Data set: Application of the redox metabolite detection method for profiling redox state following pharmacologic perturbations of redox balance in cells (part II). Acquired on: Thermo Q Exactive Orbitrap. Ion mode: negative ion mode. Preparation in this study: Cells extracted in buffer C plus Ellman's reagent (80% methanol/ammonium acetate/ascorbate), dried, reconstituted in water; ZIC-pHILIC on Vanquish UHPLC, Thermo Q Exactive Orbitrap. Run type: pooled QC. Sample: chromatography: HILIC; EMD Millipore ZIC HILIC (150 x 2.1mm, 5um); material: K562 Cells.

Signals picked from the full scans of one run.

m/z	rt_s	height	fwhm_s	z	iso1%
481.165	545	7.5e4	4	-	-
362.078	545	7.3e4	4	-	-
114.936	545	7.0e4	17	-	-
357.047	545	6.5e4	15	-	-
295.885	545	6.0e4	10	-	-
515.088	545	4.7e4	6	-	-
337.997	545	4.3e4	22	-	-
381.032	545	4.1e4	15	-	-
685.138	545	4.1e4	11	-	-
223.076	545	3.5e4	9	-	-
484.056	545	2.9e4	6	-	-
371.024	545	2.8e4	9	-	-
229.145	545	2.7e4	6	-	-
336.991	545	2.7e4	8	-	-
307.034	547	1.7e5	12	-	-
551.068	547	1.4e5	6	-	-
93.035	547	1.3e5	281	-	-
292.059	547	1.3e5	10	-	-
457.090	547	1.0e5	6	-	-
500.051	547	8.4e4	6	-	-
535.074	547	6.9e4	13	-	-
395.968	547	6.6e4	5	-	-
528.078	547	6.4e4	6	-	-
382.063	547	6.4e4	9	-	-
294.984	547	5.7e4	6	-	-
326.188	547	5.7e4	6	-	-
372.087	547	5.5e4	4	-	-
339.058	547	5.1e4	6	-	-
221.182	547	4.8e4	6	-	-
519.096	547	4.3e4	6	-	-
390.050	549	1.2e5	6	-	-
273.000	549	1.1e5	4	-	-
664.109	549	9.2e4	13	-	-
269.248	549	8.3e4	6	-	-
519.028	549	7.7e4	19	-	-
286.978	549	7.7e4	6	-	-
273.092	549	7.3e4	6	-	-
323.025	551	1.9e5	10	-	-
572.058	551	1.7e5	6	-	-
239.060	551	1.6e5	6	-	-
